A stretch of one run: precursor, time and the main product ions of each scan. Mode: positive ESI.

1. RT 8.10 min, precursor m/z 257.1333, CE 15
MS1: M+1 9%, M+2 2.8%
strong (>30%): 257.130 257.136
medium (5-30%): 68.077 98.955 99.965 114.958 119.080 139.856 140.888 157.841 157.874 157.888 158.857 179.810 197.107 202.799 213.895 219.046

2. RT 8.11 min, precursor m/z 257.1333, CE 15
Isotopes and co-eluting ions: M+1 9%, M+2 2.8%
strong (>30%): 257.134
medium (5-30%): 60.035 105.025 111.861 120.074 130.914 169.031 169.915 175.070 183.907 197.933 211.153 214.082 220.167 232.986 242.875

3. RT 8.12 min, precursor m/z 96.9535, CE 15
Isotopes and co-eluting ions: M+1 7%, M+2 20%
strong (>30%): 59.742

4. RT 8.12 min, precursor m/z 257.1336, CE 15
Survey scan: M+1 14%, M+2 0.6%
strong (>30%): 257.130
medium (5-30%): 98.994 99.962 100.989 103.109 137.172 170.075 170.805 176.921 177.872 181.785 198.945 218.804 224.767 233.211 234.114 234.881 250.084

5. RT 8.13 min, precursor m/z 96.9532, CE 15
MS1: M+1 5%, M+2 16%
strong (>30%): 66.041

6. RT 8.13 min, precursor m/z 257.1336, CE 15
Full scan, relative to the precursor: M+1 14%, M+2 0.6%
strong (>30%): 257.133
medium (5-30%): 118.912 130.914 130.919 136.916 156.861 180.912 183.114 183.189 198.902 201.108 215.119 231.275

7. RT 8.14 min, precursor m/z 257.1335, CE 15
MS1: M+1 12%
strong (>30%): 257.133
medium (5-30%): 100.885 114.038 115.004 125.867 130.948 131.924 132.936 134.966 154.944 179.079 184.105 198.770 200.070 227.027 227.963 232.879 239.883

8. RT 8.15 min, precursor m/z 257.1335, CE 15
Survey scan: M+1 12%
strong (>30%): 132.935 157.045 257.135
medium (5-30%): 95.078 123.905 131.175 132.967 176.927 198.909 242.081

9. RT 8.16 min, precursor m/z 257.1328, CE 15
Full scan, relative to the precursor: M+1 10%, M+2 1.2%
strong (>30%): 52.911 53.984 68.057 95.981 96.022 115.014 132.935 168.153 169.995 188.003 209.107 223.903 236.947 257.132
medium (5-30%): 127.043 128.064 144.188 187.013

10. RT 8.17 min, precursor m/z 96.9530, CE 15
strong (>30%): 56.097 80.734 82.724

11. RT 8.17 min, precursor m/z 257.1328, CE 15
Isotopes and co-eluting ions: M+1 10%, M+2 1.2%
strong (>30%): 257.137
medium (5-30%): 155.984 168.077 171.843 173.994 176.928 179.037 179.114 195.937 197.019 205.810 232.108 242.082 244.913 251.112

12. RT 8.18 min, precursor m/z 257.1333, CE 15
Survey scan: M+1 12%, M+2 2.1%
strong (>30%): 69.944 74.088 77.943 132.052 167.819 187.070 216.942 226.040 248.873 253.824 257.132
medium (5-30%): 177.014 197.110

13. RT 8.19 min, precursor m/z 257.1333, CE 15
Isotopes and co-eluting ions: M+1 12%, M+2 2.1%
strong (>30%): 56.956 112.985 130.919 178.935 197.110 234.887 257.133

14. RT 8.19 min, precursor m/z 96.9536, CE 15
strong (>30%): 50.274 54.232 55.718 61.476 66.450 70.200 70.872 72.788 82.690 85.438 86.380 86.689 87.377 90.580 90.904
medium (5-30%): 66.362 94.108

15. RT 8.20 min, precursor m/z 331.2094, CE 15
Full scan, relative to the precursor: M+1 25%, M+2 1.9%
strong (>30%): 331.209
medium (5-30%): 289.133
weak (<5%): 104.042 114.944 130.930 160.984 200.836 217.842 219.114 243.076 287.951 307.241 327.935

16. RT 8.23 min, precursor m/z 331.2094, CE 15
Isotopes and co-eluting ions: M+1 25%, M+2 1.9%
strong (>30%): 331.209
medium (5-30%): 276.782
weak (<5%): 84.046 84.952 100.927 143.928 171.854 190.034 216.830 217.835 231.003 249.824 253.824 267.841 272.890 273.160 294.025 312.204

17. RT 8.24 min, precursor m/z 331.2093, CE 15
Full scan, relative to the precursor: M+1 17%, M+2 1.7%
strong (>30%): 331.209
weak (<5%): 75.958 128.982 152.124 171.093 174.034 210.992 211.870 216.026 217.838 219.851 229.817 254.868 260.062 260.906 265.235 305.883 317.716

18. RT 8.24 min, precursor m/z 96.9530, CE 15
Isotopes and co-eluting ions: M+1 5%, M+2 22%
strong (>30%): 60.454 71.336

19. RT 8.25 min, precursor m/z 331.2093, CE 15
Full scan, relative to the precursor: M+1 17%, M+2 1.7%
strong (>30%): 331.211
medium (5-30%): 100.948 130.832
weak (<5%): 125.067 127.930 140.909 164.867 166.897 172.964 189.858 202.873 213.830 223.025 232.827 232.857 252.836 252.986 271.747

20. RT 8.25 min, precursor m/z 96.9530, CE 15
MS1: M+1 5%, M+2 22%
strong (>30%): 67.633

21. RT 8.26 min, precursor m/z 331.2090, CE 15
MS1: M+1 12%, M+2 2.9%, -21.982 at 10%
strong (>30%): 331.211
medium (5-30%): 271.147 313.836
weak (<5%): 56.933 73.925 78.022 103.861 144.083 154.996 164.189 171.855 179.781 234.210 249.043 267.132 285.858 294.107 301.704

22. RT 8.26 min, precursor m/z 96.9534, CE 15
strong (>30%): 62.244

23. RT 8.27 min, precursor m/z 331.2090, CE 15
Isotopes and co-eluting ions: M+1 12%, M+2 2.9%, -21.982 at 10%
strong (>30%): 331.209
medium (5-30%): 234.763 310.081
weak (<5%): 119.081 122.942 160.858 164.867 165.971 192.968 196.846 223.862 230.911 274.894 277.760 286.060 289.131 291.186 301.317

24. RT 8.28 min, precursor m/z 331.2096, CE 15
strong (>30%): 331.211
medium (5-30%): 75.083 121.928 206.812 239.978 242.137 279.865 303.052
weak (<5%): 51.899 75.946 127.164 169.798 169.958 242.810 255.862 285.040 293.910 308.936

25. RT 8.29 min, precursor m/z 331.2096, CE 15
strong (>30%): 87.962 129.075 331.209
medium (5-30%): 184.976 192.968 210.964 231.032 232.132 249.055 251.838 274.088
weak (<5%): 172.928 188.834 202.825 217.843 225.062 238.872 250.828

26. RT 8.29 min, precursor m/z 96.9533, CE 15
strong (>30%): 56.846
medium (5-30%): 77.172

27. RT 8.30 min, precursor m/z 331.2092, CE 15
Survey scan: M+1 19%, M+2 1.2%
strong (>30%): 142.178 331.207
medium (5-30%): 79.094 129.060 190.940 226.047 241.202 243.192 251.019 265.745 272.949 326.123
weak (<5%): 101.112 120.876 151.881 224.904 238.842 254.755

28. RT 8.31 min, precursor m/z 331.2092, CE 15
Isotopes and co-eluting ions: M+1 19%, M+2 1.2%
strong (>30%): 311.086 331.208
medium (5-30%): 184.084 207.065 209.821 232.821 242.238 251.137 304.169 328.262
weak (<5%): 82.974 153.018 156.040 209.130 235.047 250.169 250.967 316.961

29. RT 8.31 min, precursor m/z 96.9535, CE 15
strong (>30%): 63.638

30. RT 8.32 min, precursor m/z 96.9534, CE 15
strong (>30%): 50.626 53.497 55.213 56.331 63.817 68.413 69.248 71.658 78.256 82.042 84.247 85.414 91.567
medium (5-30%): 51.766 53.408 58.157 63.631

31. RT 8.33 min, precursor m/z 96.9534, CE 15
strong (>30%): 78.198 89.017

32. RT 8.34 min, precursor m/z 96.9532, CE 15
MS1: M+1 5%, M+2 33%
strong (>30%): 56.416 59.375 68.130 69.090 76.176 81.048 85.222 94.373

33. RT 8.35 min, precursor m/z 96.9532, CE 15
strong (>30%): 59.297 60.998 62.247 66.103 69.718 70.265 71.559 73.266 74.962 77.294 80.132 88.647 89.338 90.725 92.141
medium (5-30%): 84.943

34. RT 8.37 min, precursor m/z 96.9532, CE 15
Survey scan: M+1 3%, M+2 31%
strong (>30%): 65.938

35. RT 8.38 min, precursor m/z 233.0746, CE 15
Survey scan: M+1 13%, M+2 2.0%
strong (>30%): 91.906 93.886 100.105 121.042 140.935 142.113 152.898 160.153 168.051 183.860 189.134 196.221 200.133 224.053 233.075
medium (5-30%): 99.922 155.018 185.199

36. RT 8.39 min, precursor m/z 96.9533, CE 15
strong (>30%): 94.626

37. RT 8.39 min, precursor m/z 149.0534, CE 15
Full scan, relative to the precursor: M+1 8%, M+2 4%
strong (>30%): 105.026 132.074 149.050
medium (5-30%): 77.027 77.032 84.048 149.055

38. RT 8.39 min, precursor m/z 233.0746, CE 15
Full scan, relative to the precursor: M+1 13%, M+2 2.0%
strong (>30%): 132.895 213.897
medium (5-30%): 95.023 100.959 106.944 145.038 149.053 154.071 155.009 157.815 182.036 191.033 191.086 191.107 193.123 195.906 206.043 233.075

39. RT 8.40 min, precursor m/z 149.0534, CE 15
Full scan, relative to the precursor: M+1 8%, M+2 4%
strong (>30%): 77.032 105.026 149.052
medium (5-30%): 78.034 90.029 119.147 141.987

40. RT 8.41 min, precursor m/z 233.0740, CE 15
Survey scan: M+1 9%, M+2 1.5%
strong (>30%): 59.968 77.031 104.130 113.952 125.972 132.897 133.906 134.887 134.900 140.036 143.827 152.024 157.978 169.884 184.917 200.996 229.246 233.077

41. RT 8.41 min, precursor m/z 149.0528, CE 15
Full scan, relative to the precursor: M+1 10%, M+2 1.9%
strong (>30%): 105.025 109.007 128.051 149.051 149.056
medium (5-30%): 95.023

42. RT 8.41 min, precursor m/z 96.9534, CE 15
strong (>30%): 76.291

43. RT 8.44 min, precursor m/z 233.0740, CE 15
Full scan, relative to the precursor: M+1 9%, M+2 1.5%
strong (>30%): 69.077 118.057 132.894 132.932 147.908 148.997 156.023 174.126 177.894 178.056 181.093 218.151 233.077

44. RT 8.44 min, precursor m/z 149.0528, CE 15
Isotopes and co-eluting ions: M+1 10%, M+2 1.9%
strong (>30%): 105.062

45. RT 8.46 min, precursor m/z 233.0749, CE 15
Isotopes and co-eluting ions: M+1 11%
strong (>30%): 84.989 92.940 96.042 99.042 102.945 104.041 107.070 113.005 129.065 133.104 144.055 148.086 149.899 157.848 158.918 176.795 198.851 219.742

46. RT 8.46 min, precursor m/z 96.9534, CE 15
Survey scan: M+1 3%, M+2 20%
strong (>30%): 61.434 66.888 69.919

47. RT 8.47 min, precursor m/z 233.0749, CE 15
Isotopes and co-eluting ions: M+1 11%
strong (>30%): 201.039 203.900
medium (5-30%): 83.044 123.920 132.897 147.071 149.898 161.079 174.915 175.116 177.897 192.946

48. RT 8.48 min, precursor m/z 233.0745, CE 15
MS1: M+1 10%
strong (>30%): 73.030 76.998 127.008 133.908 167.915 173.084 175.105 177.060 177.220 177.893 184.127 186.812 205.130 228.976
medium (5-30%): 98.088 106.012 146.926 197.864

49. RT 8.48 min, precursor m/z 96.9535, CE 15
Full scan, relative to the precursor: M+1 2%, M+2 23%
strong (>30%): 62.739

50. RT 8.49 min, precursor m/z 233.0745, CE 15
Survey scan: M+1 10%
strong (>30%): 77.029 121.043 131.041 132.897 155.020 192.090 195.029 215.076
medium (5-30%): 128.056 133.091 202.929

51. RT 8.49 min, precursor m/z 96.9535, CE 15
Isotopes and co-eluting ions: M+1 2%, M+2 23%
strong (>30%): 59.663

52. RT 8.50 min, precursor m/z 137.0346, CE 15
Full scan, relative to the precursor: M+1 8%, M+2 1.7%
strong (>30%): 50.996 110.860 125.080
medium (5-30%): 60.910 94.124 97.027 106.903 122.055 122.875 126.845 129.100 129.951

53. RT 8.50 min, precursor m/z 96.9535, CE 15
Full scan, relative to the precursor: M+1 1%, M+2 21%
strong (>30%): 77.978

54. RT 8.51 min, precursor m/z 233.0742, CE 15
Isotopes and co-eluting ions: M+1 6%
strong (>30%): 95.041 127.958 130.920 132.037 133.041 144.897 175.913 178.071 191.093 191.937 195.026 195.082 195.906 201.036 213.247 233.076

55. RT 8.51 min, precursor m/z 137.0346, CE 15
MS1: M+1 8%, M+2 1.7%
strong (>30%): 77.032 96.950 96.954 98.954

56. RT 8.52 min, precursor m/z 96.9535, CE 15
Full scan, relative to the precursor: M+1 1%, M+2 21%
strong (>30%): 87.070

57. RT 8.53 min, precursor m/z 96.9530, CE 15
strong (>30%): 53.572

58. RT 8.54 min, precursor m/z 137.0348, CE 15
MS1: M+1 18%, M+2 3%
strong (>30%): 86.084 91.118 96.952 99.969 100.890 104.980 107.871 110.127 119.957 120.103 126.079 133.123

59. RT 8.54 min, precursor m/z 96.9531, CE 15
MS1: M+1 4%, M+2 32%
strong (>30%): 55.086 80.533 86.008

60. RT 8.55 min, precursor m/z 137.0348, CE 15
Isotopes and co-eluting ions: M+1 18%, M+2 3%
strong (>30%): 96.955 121.072 137.033

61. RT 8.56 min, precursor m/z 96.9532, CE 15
strong (>30%): 51.054 75.163 88.512
medium (5-30%): 52.677 60.344 71.070 74.619 81.857 84.609 86.349

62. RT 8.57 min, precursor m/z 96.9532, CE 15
strong (>30%): 60.492

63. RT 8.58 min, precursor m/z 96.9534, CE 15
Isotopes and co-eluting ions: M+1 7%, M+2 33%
strong (>30%): 73.024 74.953
medium (5-30%): 55.068 59.926 63.905 88.954

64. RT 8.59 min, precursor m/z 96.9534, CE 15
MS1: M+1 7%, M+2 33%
strong (>30%): 57.316 65.420 70.726 79.599 91.093
medium (5-30%): 78.834

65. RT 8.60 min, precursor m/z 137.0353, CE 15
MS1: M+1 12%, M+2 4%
strong (>30%): 59.995 66.008 70.925 84.972 93.877 98.953 111.840 113.034
medium (5-30%): 98.957

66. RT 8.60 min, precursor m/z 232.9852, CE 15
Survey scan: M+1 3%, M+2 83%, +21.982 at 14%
strong (>30%): 90.987 108.997
medium (5-30%): 62.991 72.928 92.094 95.901 105.962 110.001 117.048 117.065 129.903 146.066 155.172 167.911 173.927 193.936 204.078 209.932

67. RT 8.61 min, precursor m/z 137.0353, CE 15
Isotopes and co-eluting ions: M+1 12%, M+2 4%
strong (>30%): 79.601 98.953

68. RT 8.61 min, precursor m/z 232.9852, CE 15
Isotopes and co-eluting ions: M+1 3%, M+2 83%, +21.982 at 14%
strong (>30%): 108.998
medium (5-30%): 90.986 97.925 108.956 115.046 118.059 132.900 134.091 135.017 149.056 163.987 170.994 190.082
weak (<5%): 110.001 120.979 131.066 132.911 132.967

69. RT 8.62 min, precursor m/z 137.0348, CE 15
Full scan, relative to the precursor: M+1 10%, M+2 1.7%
strong (>30%): 66.095 91.046 96.907 103.985 112.123 116.004 121.159 122.928 123.901
medium (5-30%): 79.045 118.952

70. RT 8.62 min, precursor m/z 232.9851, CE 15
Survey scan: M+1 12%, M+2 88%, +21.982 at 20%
strong (>30%): 90.990 108.999 122.966 132.894 151.001 170.991 189.920 191.011
medium (5-30%): 83.072 90.985 100.030 108.931 132.900 147.021 155.020 163.054 195.024 210.844

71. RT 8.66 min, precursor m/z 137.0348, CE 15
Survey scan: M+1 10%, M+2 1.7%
strong (>30%): 108.992
medium (5-30%): 98.958

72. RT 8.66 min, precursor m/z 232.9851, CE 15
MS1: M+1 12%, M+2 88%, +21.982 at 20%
strong (>30%): 90.988 108.997 121.039 132.894 170.991 176.087
medium (5-30%): 109.003 135.012 149.900 161.115 189.034 193.080 201.042 214.152

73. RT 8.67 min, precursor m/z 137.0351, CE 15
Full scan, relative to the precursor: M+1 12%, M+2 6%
strong (>30%): 55.924 76.951 100.930 101.031 107.116 123.094 124.017 131.099 133.874 134.069

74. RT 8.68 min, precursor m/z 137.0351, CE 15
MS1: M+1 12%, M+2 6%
strong (>30%): 96.955

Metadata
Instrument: Waters SYNAPT G2-S
